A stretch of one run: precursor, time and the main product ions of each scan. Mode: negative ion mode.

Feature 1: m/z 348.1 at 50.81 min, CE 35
207.0 95
208.0 7
278.8 5
280.8 3
291.0 38
292.0 1
303.2 2
304.1 100
305.0 9

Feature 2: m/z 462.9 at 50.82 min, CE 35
161.0 3
163.0 2
218.9 9
220.1 2
221.0 4
395.0 3
402.7 2
403.9 11
404.8 100
405.7 15
415.9 3
417.0 3
418.0 2
444.2 2

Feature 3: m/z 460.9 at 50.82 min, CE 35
161.0 5
207.1 1
219.0 12
304.2 1
318.5 2
324.8 1
392.8 7
393.9 2
402.8 100
403.8 15
413.8 5
414.9 3
415.8 4
416.8 2

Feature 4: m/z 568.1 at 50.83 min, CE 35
207.0 27
304.2 14
322.8 3
347.8 100
348.6 4
432.6 6
498.7 8
499.6 7
500.8 17
507.0 4
510.9 5
520.9 10
521.8 10
551.4 4

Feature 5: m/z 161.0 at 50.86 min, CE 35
71.1 3
85.0 2
114.9 2
124.9 44
127.1 6
143.1 3
160.9 100

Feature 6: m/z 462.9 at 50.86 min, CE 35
160.9 2
218.9 12
219.9 2
221.0 5
286.9 2
394.9 3
402.7 3
404.1 19
404.8 100
405.8 22
416.0 3
416.9 2
431.9 2
445.3 2

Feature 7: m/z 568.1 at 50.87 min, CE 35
207.1 17
304.1 12
322.7 4
324.9 3
347.8 100
433.0 3
498.8 4
499.8 4
500.9 11
508.3 2
509.0 2
510.8 4
520.9 6
521.8 7

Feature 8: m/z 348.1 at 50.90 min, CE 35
206.9 94
208.0 4
278.8 7
280.9 3
290.8 38
304.0 100
305.1 7

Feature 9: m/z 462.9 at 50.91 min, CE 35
161.0 3
162.9 2
219.0 16
220.0 2
221.0 5
242.2 5
380.0 1
394.4 1
395.1 4
402.8 3
404.1 19
404.8 100
405.9 16
417.1 2

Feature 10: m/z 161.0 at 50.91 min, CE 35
87.0 6
112.9 3
125.0 100
125.8 4
127.1 4
131.3 4
132.9 3
143.1 7
161.0 85

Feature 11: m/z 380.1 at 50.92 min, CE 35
242.7 5
265.1 41
266.1 6
302.1 100
303.2 16
305.9 3
310.8 4
321.0 1
334.8 2
335.9 1
346.1 3

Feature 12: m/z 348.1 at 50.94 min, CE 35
207.0 90
208.1 5
278.8 5
280.9 2
290.9 34
303.9 100
305.0 6
320.9 1

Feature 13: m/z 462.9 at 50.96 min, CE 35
162.9 3
219.0 22
220.1 3
221.1 5
242.1 7
394.9 5
402.9 3
403.9 13
404.9 100
405.8 15
415.9 3
417.0 2
418.1 2
444.8 3

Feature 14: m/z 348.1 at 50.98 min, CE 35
206.9 98
208.1 4
278.9 7
281.0 3
290.8 38
304.0 100
305.0 8
320.8 1

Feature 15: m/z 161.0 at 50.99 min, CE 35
92.8 4
99.1 4
103.0 2
112.0 1
124.9 60
125.8 3
161.0 100

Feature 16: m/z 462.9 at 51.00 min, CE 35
161.1 5
218.9 24
220.1 2
221.0 6
242.1 5
394.3 3
394.9 3
402.9 3
404.0 13
404.8 100
405.9 17
415.9 5
417.2 3
418.0 2

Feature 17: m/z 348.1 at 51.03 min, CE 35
206.9 98
208.0 5
278.9 6
280.9 2
290.8 35
304.0 100
305.1 6

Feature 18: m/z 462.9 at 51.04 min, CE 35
161.0 5
218.9 14
219.9 2
220.9 3
242.2 4
393.9 2
394.8 5
402.8 3
403.8 11
404.8 100
405.7 14
415.9 3
416.8 3
418.0 2

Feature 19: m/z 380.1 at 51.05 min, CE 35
157.9 2
242.9 4
265.0 49
266.1 4
302.0 100
303.1 16
305.9 2
310.8 5
320.9 2
322.6 1
333.0 1
336.0 2
337.0 3
345.9 5

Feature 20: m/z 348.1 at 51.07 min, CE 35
207.0 96
208.1 5
279.0 6
281.0 2
290.9 39
304.0 100
305.0 6
314.0 1
320.9 2

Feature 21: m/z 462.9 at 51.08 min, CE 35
161.0 4
162.9 2
218.8 11
220.7 6
242.0 3
394.1 2
394.9 3
403.1 2
403.9 14
404.8 100
405.9 17
415.9 3
416.9 2
418.0 2

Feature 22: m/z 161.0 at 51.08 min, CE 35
88.8 2
114.3 2
116.8 6
118.0 2
125.0 44
126.0 8
126.9 3
143.0 5
160.9 100

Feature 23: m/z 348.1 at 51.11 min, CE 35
207.0 91
208.0 4
278.9 6
280.8 3
290.9 37
304.0 100
305.0 6
320.9 1

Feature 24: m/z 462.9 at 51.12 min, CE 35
160.8 3
163.0 3
218.9 9
221.0 4
242.3 1
326.8 2
394.9 3
402.9 2
404.0 21
404.8 100
405.9 13
415.9 3
416.9 3
417.9 2

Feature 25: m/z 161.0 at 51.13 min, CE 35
59.0 5
88.8 2
115.1 3
116.8 3
118.9 5
119.9 2
124.9 63
126.1 2
130.1 10
131.1 2
133.1 4
161.0 100

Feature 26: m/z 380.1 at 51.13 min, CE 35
242.7 3
265.1 39
266.0 4
302.0 100
303.1 19
310.8 4
320.9 2
321.9 1
322.9 1
334.9 4
346.0 4
361.0 1

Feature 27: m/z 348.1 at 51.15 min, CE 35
207.0 92
208.1 3
278.9 4
281.0 2
290.8 36
304.0 100
305.1 6
320.8 1

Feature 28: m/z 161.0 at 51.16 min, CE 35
59.0 2
92.8 7
117.0 3
125.0 41
125.9 10
129.9 2
134.2 2
140.9 5
142.8 8
158.6 2
160.9 100

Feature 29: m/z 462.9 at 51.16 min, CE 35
160.9 3
162.7 2
218.8 7
220.9 3
287.0 2
349.0 1
394.7 3
402.9 8
403.8 9
404.8 100
405.9 12
415.8 3
416.9 1
431.9 1

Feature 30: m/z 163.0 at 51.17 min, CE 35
86.9 2
95.0 5
99.8 1
116.8 2
118.9 8
125.0 17
125.9 5
126.9 30
127.9 4
132.4 2
134.0 1
135.0 2
136.2 3
162.9 100
